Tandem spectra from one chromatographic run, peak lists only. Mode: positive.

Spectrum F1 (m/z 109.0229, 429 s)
```text
(74.998, 5)
(77.002, 14)
(79.019, 2)
(86.007, 100)
(88.005, 2)
(95.012, 9)
(98.014, 3)
```

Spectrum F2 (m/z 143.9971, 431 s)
```text
(56.966, 5)
(70.013, 5)
(72.082, 7)
(79.019, 33)
(80.017, 4)
(84.960, 100)
(88.024, 13)
(91.029, 4)
(98.061, 7)
(100.034, 2)
(102.971, 16)
(120.981, 4)
(125.986, 2)
(143.997, 2)
```

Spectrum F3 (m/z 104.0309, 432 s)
```text
(56.966, 4)
(58.066, 100)
(60.082, 11)
(60.958, 47)
(61.040, 6)
(62.061, 6)
(69.034, 13)
(72.010, 7)
(81.015, 42)
(86.061, 23)
(87.045, 73)
(90.020, 15)
```

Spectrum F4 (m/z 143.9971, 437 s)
```text
(56.966, 4)
(70.013, 9)
(72.081, 8)
(79.019, 40)
(80.017, 5)
(84.960, 100)
(88.024, 17)
(91.028, 5)
(98.061, 6)
(102.971, 15)
(120.981, 5)
(125.987, 2)
(143.997, 2)
```

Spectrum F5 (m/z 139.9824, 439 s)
```text
(56.966, 4)
(74.097, 5)
(80.946, 14)
(98.956, 6)
(98.985, 6)
(116.966, 100)
(139.982, 77)
```

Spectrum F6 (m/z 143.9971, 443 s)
```text
(56.966, 4)
(70.013, 8)
(72.081, 8)
(79.019, 38)
(80.016, 4)
(84.960, 100)
(88.024, 16)
(89.022, 2)
(91.028, 4)
(98.061, 7)
(102.971, 16)
(120.981, 4)
(125.987, 3)
```

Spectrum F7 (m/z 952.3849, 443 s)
```text
(70.066, 15)
(110.072, 20)
(185.092, 7)
(196.061, 4)
(213.087, 7)
(217.109, 8)
(219.124, 5)
(234.135, 33)
(235.119, 62)
(288.146, 33)
(314.125, 5)
(315.134, 13)
(332.136, 100)
(350.146, 13)
(461.171, 22)
(506.193, 21)
(534.189, 10)
(603.246, 14)
(718.272, 15)
(815.325, 3)
(934.370, 15)
(952.384, 38)
```

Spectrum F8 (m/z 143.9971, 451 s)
```text
(56.966, 5)
(70.013, 8)
(72.082, 8)
(79.019, 39)
(80.017, 6)
(84.960, 100)
(88.024, 17)
(89.022, 3)
(91.028, 6)
(98.061, 7)
(100.034, 3)
(102.971, 16)
(120.981, 4)
(125.987, 2)
```

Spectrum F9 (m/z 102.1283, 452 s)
```text
(56.966, 100)
(58.066, 2)
(61.040, 5)
(70.013, 23)
(74.097, 7)
(79.019, 87)
(85.029, 4)
(88.024, 38)
(102.128, 67)
```

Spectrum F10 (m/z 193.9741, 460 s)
```text
(58.066, 15)
(59.050, 37)
(60.053, 19)
(82.934, 6)
(101.060, 24)
(107.960, 5)
(108.961, 20)
(111.969, 24)
(125.964, 5)
(129.980, 6)
(130.017, 21)
(135.044, 43)
(141.970, 20)
(142.978, 24)
(147.967, 6)
(152.949, 18)
(155.975, 4)
(156.957, 6)
(169.974, 5)
(170.958, 31)
(170.973, 100)
(178.990, 4)
```

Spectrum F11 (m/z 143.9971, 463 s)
```text
(56.966, 5)
(70.013, 9)
(72.081, 9)
(79.019, 41)
(80.016, 5)
(84.960, 100)
(88.024, 17)
(89.022, 2)
(91.028, 6)
(98.061, 6)
(100.034, 3)
(102.971, 15)
(120.981, 4)
(125.987, 2)
(143.997, 2)
```

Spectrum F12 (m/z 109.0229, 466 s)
```text
(67.055, 2)
(74.998, 5)
(77.002, 15)
(79.019, 3)
(86.007, 100)
(95.012, 8)
(98.014, 2)
```

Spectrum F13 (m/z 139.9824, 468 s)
```text
(56.966, 3)
(74.097, 6)
(80.946, 14)
(98.956, 6)
(98.985, 6)
(116.966, 100)
(139.982, 82)
```

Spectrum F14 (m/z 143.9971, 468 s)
```text
(56.965, 5)
(70.013, 10)
(72.081, 8)
(79.019, 46)
(80.016, 5)
(84.960, 100)
(88.024, 20)
(89.022, 2)
(91.028, 7)
(98.061, 7)
(102.971, 15)
(120.981, 4)
(125.986, 3)
(143.997, 2)
```

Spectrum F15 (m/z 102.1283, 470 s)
```text
(56.966, 100)
(61.008, 2)
(61.040, 5)
(70.013, 25)
(74.097, 7)
(79.019, 87)
(85.029, 4)
(88.024, 42)
(102.128, 72)
```

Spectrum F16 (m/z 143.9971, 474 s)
```text
(56.966, 5)
(70.013, 10)
(72.082, 9)
(79.019, 46)
(80.016, 7)
(84.960, 100)
(88.024, 21)
(89.022, 3)
(91.028, 7)
(98.061, 6)
(100.034, 2)
(102.971, 16)
(120.981, 5)
(125.986, 2)
(143.997, 2)
```

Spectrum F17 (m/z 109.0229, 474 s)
```text
(74.998, 6)
(77.002, 13)
(79.018, 3)
(86.007, 100)
(95.012, 7)
(98.014, 3)
```

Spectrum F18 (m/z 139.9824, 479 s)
```text
(56.966, 4)
(74.097, 6)
(80.946, 12)
(98.956, 7)
(98.985, 8)
(116.966, 100)
(122.060, 2)
(138.055, 2)
(139.982, 77)
```

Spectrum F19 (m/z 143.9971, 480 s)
```text
(56.966, 5)
(70.013, 8)
(72.081, 10)
(79.019, 44)
(80.016, 5)
(84.960, 100)
(88.024, 18)
(89.022, 2)
(91.029, 6)
(98.061, 7)
(102.971, 17)
(120.981, 4)
(125.987, 3)
(143.997, 2)
```

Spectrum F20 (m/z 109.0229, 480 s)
```text
(74.998, 6)
(77.002, 15)
(79.019, 2)
(86.007, 100)
(95.012, 9)
(98.014, 3)
```

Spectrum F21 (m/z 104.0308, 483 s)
```text
(58.066, 100)
(60.082, 14)
(60.958, 43)
(61.041, 5)
(62.061, 5)
(69.034, 17)
(72.010, 6)
(81.015, 45)
(86.061, 30)
(86.097, 2)
(87.045, 82)
(90.020, 22)
```

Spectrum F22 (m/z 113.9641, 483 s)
```text
(62.024, 6)
(68.050, 12)
(69.034, 3)
(69.071, 4)
(71.030, 100)
(72.081, 5)
(72.938, 20)
(79.055, 5)
(80.035, 19)
(86.061, 7)
(90.948, 9)
(91.002, 20)
(96.045, 7)
(96.081, 4)
(100.025, 3)
(113.964, 4)
```

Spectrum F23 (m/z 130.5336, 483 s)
```text
(77.999, 18)
(84.045, 12)
(87.005, 100)
(96.010, 6)
(99.014, 3)
(113.964, 28)
```

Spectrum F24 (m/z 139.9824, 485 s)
```text
(56.966, 5)
(74.097, 7)
(80.946, 13)
(98.956, 7)
(98.985, 8)
(116.966, 100)
(138.055, 2)
(139.982, 78)
```

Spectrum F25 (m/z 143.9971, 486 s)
```text
(56.966, 6)
(70.013, 10)
(72.082, 10)
(79.019, 44)
(80.017, 5)
(84.960, 100)
(88.024, 21)
(89.022, 3)
(91.028, 6)
(98.061, 7)
(102.971, 15)
(120.981, 5)
(125.987, 3)
(143.997, 2)
```

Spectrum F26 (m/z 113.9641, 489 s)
```text
(62.025, 7)
(68.050, 11)
(69.034, 2)
(69.071, 4)
(71.030, 100)
(72.082, 5)
(72.938, 17)
(79.055, 4)
(80.035, 14)
(81.997, 4)
(86.061, 5)
(90.948, 9)
(91.002, 22)
(96.045, 6)
(96.081, 3)
(100.006, 3)
(113.964, 4)
```

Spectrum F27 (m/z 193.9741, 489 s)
```text
(50.028, 3)
(58.066, 15)
(59.050, 32)
(60.053, 5)
(82.934, 4)
(87.045, 3)
(98.067, 3)
(101.060, 21)
(108.962, 23)
(111.969, 19)
(124.978, 4)
(125.964, 3)
(130.017, 21)
(135.044, 42)
(141.970, 24)
(142.978, 22)
(147.967, 4)
(152.948, 26)
(155.974, 4)
(170.959, 24)
(170.973, 100)
```

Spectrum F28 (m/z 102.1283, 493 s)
```text
(56.966, 100)
(58.066, 2)
(61.040, 6)
(70.013, 23)
(74.061, 2)
(74.097, 9)
(79.019, 88)
(85.029, 4)
(88.024, 41)
(102.128, 79)
```

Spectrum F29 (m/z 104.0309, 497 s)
```text
(56.966, 2)
(58.066, 100)
(60.082, 12)
(60.958, 47)
(61.040, 4)
(62.061, 5)
(69.034, 15)
(72.010, 10)
(79.018, 2)
(81.015, 36)
(86.061, 29)
(87.045, 74)
(90.020, 19)
```

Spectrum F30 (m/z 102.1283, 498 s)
```text
(56.966, 98)
(58.066, 3)
(61.040, 6)
(70.013, 22)
(74.097, 8)
(79.019, 100)
(85.029, 4)
(88.024, 43)
(102.128, 81)
```

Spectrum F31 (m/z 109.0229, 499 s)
```text
(74.998, 6)
(77.002, 13)
(86.007, 100)
(95.012, 9)
(98.014, 5)
```

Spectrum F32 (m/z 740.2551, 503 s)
```text
(63.926, 5)
(188.064, 5)
(249.178, 4)
(318.189, 5)
(537.255, 9)
(537.324, 5)
(597.236, 17)
(625.227, 100)
(740.255, 82)
```

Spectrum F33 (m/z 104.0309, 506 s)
```text
(56.966, 2)
(58.066, 100)
(60.081, 9)
(60.958, 39)
(61.040, 5)
(62.061, 5)
(69.034, 14)
(72.010, 7)
(79.018, 4)
(81.015, 37)
(86.061, 30)
(86.097, 2)
(87.045, 68)
(90.020, 20)
```

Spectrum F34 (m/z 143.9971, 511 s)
```text
(56.966, 6)
(70.013, 12)
(72.081, 10)
(79.019, 52)
(80.017, 7)
(84.960, 100)
(88.024, 23)
(89.022, 3)
(91.029, 7)
(98.061, 7)
(100.034, 3)
(102.971, 16)
(120.981, 4)
(125.987, 3)
(143.997, 2)
```

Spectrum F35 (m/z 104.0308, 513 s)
```text
(56.966, 4)
(58.066, 100)
(60.082, 8)
(60.958, 51)
(61.040, 6)
(62.061, 5)
(69.034, 14)
(72.010, 7)
(79.019, 3)
(81.015, 48)
(86.061, 26)
(86.097, 3)
(87.045, 68)
(90.020, 20)
```

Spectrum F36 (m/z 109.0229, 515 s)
```text
(67.055, 2)
(74.998, 5)
(77.002, 13)
(86.007, 100)
(95.012, 9)
(98.014, 3)
```

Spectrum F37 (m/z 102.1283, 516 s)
```text
(56.966, 100)
(58.066, 3)
(61.008, 2)
(61.040, 5)
(70.013, 20)
(74.097, 9)
(79.019, 90)
(85.029, 4)
(88.024, 40)
(97.029, 2)
(102.128, 81)
```

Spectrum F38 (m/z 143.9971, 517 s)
```text
(56.966, 7)
(70.013, 12)
(72.082, 12)
(79.019, 67)
(80.017, 8)
(84.960, 100)
(88.024, 24)
(89.022, 4)
(91.028, 7)
(98.061, 7)
(100.034, 2)
(102.971, 16)
(120.981, 4)
(125.987, 3)
(143.997, 2)
```

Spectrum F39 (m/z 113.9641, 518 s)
```text
(62.025, 7)
(68.050, 12)
(69.071, 3)
(71.030, 100)
(72.082, 5)
(72.938, 15)
(79.055, 3)
(80.035, 16)
(81.996, 3)
(86.061, 8)
(90.948, 9)
(91.002, 23)
(96.045, 8)
(96.081, 4)
(100.007, 3)
(100.025, 3)
(113.964, 2)
```

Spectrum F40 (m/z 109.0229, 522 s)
```text
(74.998, 6)
(77.002, 15)
(79.018, 2)
(86.007, 100)
(95.012, 8)
(98.014, 3)
```

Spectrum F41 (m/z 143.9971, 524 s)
```text
(56.966, 7)
(70.013, 11)
(72.081, 12)
(79.019, 62)
(80.017, 9)
(84.960, 100)
(88.024, 26)
(89.022, 3)
(91.028, 9)
(98.061, 7)
(100.034, 3)
(102.971, 16)
(120.981, 4)
(125.986, 2)
```

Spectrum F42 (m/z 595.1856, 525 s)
```text
(71.050, 4)
(85.029, 6)
(299.055, 34)
(311.054, 6)
(328.083, 2)
(329.065, 74)
(339.086, 5)
(353.065, 25)
(365.065, 6)
(367.081, 4)
(383.076, 26)
(395.076, 16)
(413.087, 27)
(431.097, 45)
(449.108, 100)
```

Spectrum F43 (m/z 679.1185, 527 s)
```text
(343.013, 6)
(355.012, 4)
(361.023, 19)
(373.023, 13)
(385.022, 28)
(397.022, 10)
(403.034, 100)
(415.032, 11)
(421.043, 11)
(427.035, 11)
(433.046, 47)
(445.044, 6)
(451.052, 6)
(457.044, 11)
(475.056, 6)
(487.057, 11)
(505.066, 12)
(537.263, 4)
(549.093, 5)
(633.115, 16)
(651.125, 82)
(679.116, 10)
```

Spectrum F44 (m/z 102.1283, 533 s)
```text
(56.966, 100)
(58.066, 4)
(61.040, 6)
(70.013, 22)
(74.097, 10)
(79.019, 90)
(85.029, 5)
(88.024, 42)
(102.128, 93)
```

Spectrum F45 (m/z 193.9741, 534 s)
```text
(58.066, 9)
(59.050, 25)
(60.053, 7)
(87.045, 5)
(101.060, 24)
(107.086, 4)
(107.961, 5)
(108.962, 29)
(111.969, 20)
(118.955, 5)
(129.979, 8)
(130.017, 20)
(135.044, 45)
(141.970, 27)
(142.978, 22)
(150.105, 4)
(152.949, 18)
(170.959, 24)
(170.973, 100)
```

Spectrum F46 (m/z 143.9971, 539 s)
```text
(56.966, 7)
(70.013, 15)
(72.082, 12)
(79.019, 67)
(80.017, 9)
(84.960, 100)
(88.024, 26)
(89.022, 3)
(91.028, 8)
(98.061, 8)
(100.034, 3)
(102.971, 18)
(120.981, 5)
(143.997, 2)
```

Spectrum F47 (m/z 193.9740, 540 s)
```text
(50.953, 3)
(58.066, 17)
(59.050, 25)
(60.053, 4)
(82.934, 4)
(87.045, 4)
(101.060, 17)
(107.961, 4)
(108.962, 20)
(111.969, 22)
(118.955, 3)
(124.978, 3)
(129.979, 14)
(130.017, 25)
(130.831, 4)
(135.044, 45)
(141.971, 29)
(142.978, 30)
(146.115, 4)
(152.948, 24)
(170.958, 30)
(170.973, 100)
```

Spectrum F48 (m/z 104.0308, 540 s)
```text
(58.066, 100)
(60.082, 9)
(60.958, 39)
(61.040, 3)
(62.061, 5)
(69.034, 13)
(72.010, 8)
(79.018, 2)
(81.015, 31)
(86.061, 24)
(87.045, 69)
(90.020, 12)
```

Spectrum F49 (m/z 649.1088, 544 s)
```text
(363.019, 3)
(369.028, 2)
(381.029, 37)
(387.039, 10)
(393.026, 10)
(395.043, 5)
(399.040, 22)
(401.054, 8)
(411.039, 49)
(423.039, 39)
(429.049, 44)
(441.050, 100)
(453.050, 21)
(459.059, 23)
(471.060, 16)
(483.059, 23)
(501.069, 28)
(513.071, 34)
(531.083, 15)
(543.082, 97)
(561.093, 12)
(603.104, 34)
```

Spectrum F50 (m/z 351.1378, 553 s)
```text
(100.076, 23)
(131.049, 100)
(230.118, 75)
```

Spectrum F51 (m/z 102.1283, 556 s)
```text
(56.966, 100)
(58.066, 2)
(61.008, 3)
(61.040, 6)
(70.013, 23)
(74.097, 9)
(79.019, 93)
(85.029, 3)
(88.024, 42)
(102.128, 89)
```

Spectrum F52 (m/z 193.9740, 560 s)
```text
(58.066, 20)
(59.050, 30)
(60.053, 14)
(67.078, 4)
(87.045, 4)
(101.060, 8)
(107.960, 5)
(108.962, 32)
(111.969, 21)
(112.007, 4)
(115.075, 4)
(129.979, 8)
(130.017, 26)
(135.044, 48)
(141.970, 23)
(142.979, 33)
(145.888, 4)
(152.948, 24)
(153.033, 4)
(169.974, 7)
(170.958, 34)
(170.973, 100)
```

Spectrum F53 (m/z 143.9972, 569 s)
```text
(56.966, 8)
(70.013, 17)
(71.011, 2)
(72.082, 16)
(79.019, 74)
(80.017, 9)
(84.960, 100)
(88.024, 30)
(89.022, 4)
(91.029, 9)
(98.061, 8)
(100.033, 4)
(102.971, 15)
(120.981, 4)
(125.986, 2)
```

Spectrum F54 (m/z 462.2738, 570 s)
```text
(77.006, 13)
(95.016, 24)
(117.091, 2)
(121.032, 5)
(145.068, 23)
(147.047, 100)
(165.058, 4)
(189.095, 11)
(191.074, 24)
(233.120, 2)
(235.100, 6)
(367.178, 4)
(409.226, 38)
(462.272, 4)
```

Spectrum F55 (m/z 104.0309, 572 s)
```text
(56.966, 2)
(58.066, 100)
(60.082, 10)
(60.958, 40)
(61.040, 6)
(62.061, 6)
(69.034, 16)
(72.010, 4)
(73.066, 2)
(81.015, 33)
(86.061, 25)
(86.097, 4)
(87.045, 75)
(90.020, 14)
```

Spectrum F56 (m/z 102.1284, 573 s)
```text
(56.966, 91)
(58.066, 4)
(61.040, 6)
(70.013, 21)
(74.097, 10)
(79.019, 83)
(85.029, 4)
(88.024, 40)
(97.029, 2)
(102.128, 100)
```

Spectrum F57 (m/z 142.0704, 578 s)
```text
(53.003, 3)
(55.055, 23)
(56.966, 14)
(57.071, 100)
(59.050, 3)
(72.938, 4)
(83.086, 7)
(90.948, 3)
(91.023, 10)
(100.991, 7)
(101.097, 8)
(110.049, 4)
(113.964, 14)
(116.966, 7)
(118.963, 9)
(119.002, 19)
(119.054, 26)
(128.060, 7)
(131.975, 5)
(137.012, 9)
(139.983, 3)
```

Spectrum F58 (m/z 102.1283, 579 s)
```text
(56.966, 100)
(58.066, 3)
(61.040, 4)
(70.013, 20)
(74.097, 12)
(79.019, 80)
(85.029, 4)
(88.024, 46)
(102.128, 100)
```

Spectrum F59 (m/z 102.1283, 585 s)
```text
(56.966, 99)
(58.066, 3)
(61.008, 2)
(61.040, 6)
(70.013, 22)
(74.097, 12)
(79.019, 87)
(85.029, 5)
(88.024, 37)
(97.029, 2)
(102.128, 100)
```

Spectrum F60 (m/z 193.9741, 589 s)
```text
(57.944, 3)
(58.066, 16)
(59.050, 27)
(60.053, 5)
(97.030, 4)
(101.060, 15)
(108.962, 28)
(111.969, 18)
(124.978, 5)
(129.979, 9)
(130.017, 29)
(135.044, 43)
(141.971, 26)
(142.979, 28)
(152.947, 28)
(170.959, 43)
(170.973, 100)
(176.107, 4)
```

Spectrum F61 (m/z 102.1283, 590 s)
```text
(56.966, 97)
(58.066, 3)
(61.040, 6)
(70.013, 20)
(74.097, 12)
(79.019, 89)
(85.029, 4)
(88.024, 42)
(102.128, 100)
```

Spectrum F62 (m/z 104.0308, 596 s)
```text
(58.066, 100)
(60.082, 6)
(60.958, 37)
(61.040, 4)
(62.061, 4)
(69.034, 11)
(72.010, 4)
(81.015, 29)
(86.061, 25)
(87.045, 63)
(90.020, 15)
```

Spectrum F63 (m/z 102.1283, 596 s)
```text
(56.966, 94)
(58.066, 3)
(61.040, 6)
(70.013, 19)
(74.097, 11)
(79.019, 93)
(85.029, 5)
(88.024, 44)
(102.128, 100)
```

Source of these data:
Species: Piper methysticum
Instrument: Q Exactive
Strain: Issa
Material: leaf
Study: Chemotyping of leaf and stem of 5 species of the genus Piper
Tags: piper
